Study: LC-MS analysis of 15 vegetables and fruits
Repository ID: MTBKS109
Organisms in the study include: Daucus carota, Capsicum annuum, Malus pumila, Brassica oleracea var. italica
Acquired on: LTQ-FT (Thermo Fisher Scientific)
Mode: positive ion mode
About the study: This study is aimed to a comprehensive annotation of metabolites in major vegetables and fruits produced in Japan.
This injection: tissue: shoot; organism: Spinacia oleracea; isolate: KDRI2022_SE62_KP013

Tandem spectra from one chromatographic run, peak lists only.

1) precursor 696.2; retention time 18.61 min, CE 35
#m/z  RA
211.0  4
254.8  7
272.5  11
363.8  15
365.0  30
503.9  4
514.8  100
545.0  11
582.4  10
597.8  80
632.7  9

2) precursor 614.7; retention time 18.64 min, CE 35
#m/z  RA
182.0  4
195.3  9
244.2  4
268.0  23
287.3  26
290.0  8
355.3  40
357.1  53
364.5  6
373.5  7
384.4  6
415.0  10
431.9  10
433.2  55
434.0  36
468.0  15
485.2  100
486.1  33
520.4  7
525.1  5
596.3  49

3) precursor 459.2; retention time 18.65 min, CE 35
#m/z  RA
136.0  5
148.0  4
182.1  14
193.9  9
215.2  4
223.5  8
259.9  43
277.8  100
309.4  13
325.3  7
358.4  4
369.0  4
395.4  3
413.2  10
430.0  3

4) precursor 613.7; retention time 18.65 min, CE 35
#m/z  RA
355.1  71
356.5  11
365.2  4
400.1  3
404.1  4
419.3  4
421.9  5
431.9  19
433.0  10
441.1  3
466.9  3
472.9  4
479.8  7
482.3  9
484.1  100
485.4  6
506.3  6
507.3  4
514.8  10
516.1  7
538.3  6
539.2  10
583.5  8
585.3  12
595.5  5
596.3  14

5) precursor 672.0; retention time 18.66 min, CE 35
#m/z  RA
231.0  11
428.0  13
468.1  18
491.2  29
492.0  9
523.4  24
541.7  21
596.3  14
609.2  62
654.0  40
655.3  100

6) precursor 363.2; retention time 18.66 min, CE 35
#m/z  RA
137.0  4
146.9  4
152.0  24
165.1  14
166.0  6
182.1  100
183.0  86
319.0  5
336.0  3
346.3  17
347.1  4

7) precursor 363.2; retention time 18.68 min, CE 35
#m/z  RA
136.1  4
146.9  3
152.0  29
165.0  16
166.0  9
182.1  100
183.0  75
217.1  5
274.0  5
319.0  7
322.9  4
324.1  4
346.2  20

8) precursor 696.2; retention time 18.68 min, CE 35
#m/z  RA
229.0  8
307.2  15
314.5  12
364.5  18
486.1  5
513.7  28
515.0  100
593.8  8
598.0  60
606.2  4
615.9  9
623.2  4
643.1  11
660.3  10
678.0  45
679.3  14

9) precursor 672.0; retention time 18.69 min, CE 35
#m/z  RA
219.5  43
308.1  33
326.0  25
359.2  35
417.1  53
459.0  43
491.2  49
542.1  100
572.9  24
573.8  14
605.6  27
627.0  45

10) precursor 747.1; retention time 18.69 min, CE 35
#m/z  RA
305.3  30
488.3  44
523.6  100
563.9  55
565.9  53
570.5  56
574.9  60
600.5  11
605.1  20
605.8  52
624.3  15
631.4  68
703.4  46
729.5  21

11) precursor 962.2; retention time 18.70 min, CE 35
#m/z  RA
780.5  90
781.2  100
936.2  61

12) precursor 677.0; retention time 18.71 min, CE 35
#m/z  RA
371.0  47
400.3  17
477.5  34
495.3  27
496.0  100
579.0  24
604.8  21
632.7  55
656.6  53
659.2  57

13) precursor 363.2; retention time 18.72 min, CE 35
#m/z  RA
133.1  4
136.0  6
147.9  4
152.0  24
164.7  9
182.0  100
183.0  92
217.1  5
318.3  4
319.1  3
335.3  4
346.0  9
346.8  9
355.2  5

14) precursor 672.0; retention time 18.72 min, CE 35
#m/z  RA
291.1  30
299.0  45
340.3  34
455.4  26
473.2  41
478.6  22
480.0  49
495.1  34
542.3  20
574.2  100
581.8  20
653.0  35

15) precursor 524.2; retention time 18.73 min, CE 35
#m/z  RA
165.0  17
181.9  100
246.1  4

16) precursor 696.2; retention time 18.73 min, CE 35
#m/z  RA
270.6  11
307.1  4
364.5  4
396.0  20
423.4  12
513.8  50
514.8  88
521.8  20
549.8  10
566.8  8
597.9  100
609.8  10
650.3  11
654.8  25
670.0  5
678.2  26

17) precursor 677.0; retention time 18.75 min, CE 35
#m/z  RA
452.1  74
460.1  23
477.3  15
496.0  100
530.5  18
659.1  39

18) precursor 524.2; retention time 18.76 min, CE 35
#m/z  RA
165.0  12
181.9  100
307.1  3
458.8  3
506.0  4
507.1  9
514.8  3

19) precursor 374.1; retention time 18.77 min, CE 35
#m/z  RA
123.0  3
165.0  10
182.0  100
327.9  6
355.9  18
359.2  8

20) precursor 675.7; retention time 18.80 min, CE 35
#m/z  RA
199.0  18
331.3  21
415.9  18
493.8  53
543.2  22
612.9  42
641.6  100
657.1  67
675.6  15

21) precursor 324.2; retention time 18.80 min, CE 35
#m/z  RA
212.0  3
268.1  100

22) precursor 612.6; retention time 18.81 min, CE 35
#m/z  RA
181.9  18
288.2  14
333.2  24
365.2  9
393.1  7
398.2  19
430.9  100
466.3  37
480.1  10
484.0  31
496.1  15
499.4  5
514.0  80
527.4  6
568.3  21
569.0  26
593.8  16
595.3  25

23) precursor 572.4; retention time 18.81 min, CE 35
#m/z  RA
182.2  7
305.9  3
324.1  3
390.9  100
410.3  11
443.1  7
474.1  15
483.2  3
513.9  13
528.2  14
529.8  12
535.9  6
537.4  8
556.2  5

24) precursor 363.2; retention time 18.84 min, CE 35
#m/z  RA
136.0  4
165.0  13
181.9  100

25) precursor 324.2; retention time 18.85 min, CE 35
#m/z  RA
212.0  3
268.1  100

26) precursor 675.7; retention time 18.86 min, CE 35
#m/z  RA
246.1  53
347.3  15
451.2  19
492.6  76
493.9  100
530.3  82
542.1  19
546.1  17
656.9  23
658.2  90
662.9  90

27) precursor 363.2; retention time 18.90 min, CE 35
#m/z  RA
136.0  4
165.0  9
181.9  100

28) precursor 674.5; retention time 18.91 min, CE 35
#m/z  RA
432.8  57
474.8  12
482.1  20
492.8  100
529.5  49
540.3  42
544.4  47
558.3  36
576.2  57
631.9  93
638.0  19
645.1  22

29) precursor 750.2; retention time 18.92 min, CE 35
#m/z  RA
254.0  10
568.3  63
569.0  100
569.6  7
603.8  13
618.2  14
643.9  15
669.5  11
687.8  14
703.7  10
708.8  17

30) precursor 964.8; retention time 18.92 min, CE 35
#m/z  RA
768.6  18
783.3  100
866.2  36
947.1  45

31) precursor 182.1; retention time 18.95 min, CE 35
#m/z  RA
136.0  25
164.9  100

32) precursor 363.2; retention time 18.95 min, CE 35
#m/z  RA
135.9  4
165.0  10
182.0  100

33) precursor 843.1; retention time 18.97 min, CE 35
#m/z  RA
401.9  16
426.0  16
463.1  20
465.1  22
481.9  41
531.3  23
618.2  37
662.2  100
669.2  10
715.9  12

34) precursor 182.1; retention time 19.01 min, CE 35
#m/z  RA
136.0  26
164.9  100

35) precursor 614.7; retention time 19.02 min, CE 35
#m/z  RA
221.2  32
355.1  25
356.1  22
394.3  6
410.1  7
411.3  13
433.1  52
433.9  8
482.2  10
485.1  100
567.5  20
569.0  12
596.3  40
598.6  26

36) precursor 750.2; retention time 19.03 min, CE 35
#m/z  RA
405.1  5
568.5  100
569.3  85
644.0  5
651.8  8
677.6  6
705.7  4
733.2  8

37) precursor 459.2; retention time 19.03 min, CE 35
#m/z  RA
182.0  16
194.1  4
224.0  6
233.8  3
242.1  6
245.1  6
260.0  42
277.9  100
307.2  5
309.4  9
324.9  7
360.9  5
413.1  27
430.7  6
442.3  3

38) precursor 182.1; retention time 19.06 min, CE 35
#m/z  RA
135.9  25
164.9  100

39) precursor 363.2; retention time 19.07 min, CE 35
#m/z  RA
136.5  4
152.0  9
164.9  5
166.0  6
182.0  88
183.0  100
318.0  5
319.0  4
347.0  4

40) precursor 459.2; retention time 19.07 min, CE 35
#m/z  RA
181.9  11
260.0  27
277.8  100
281.4  4
309.6  5
344.4  3
413.2  19
441.3  5
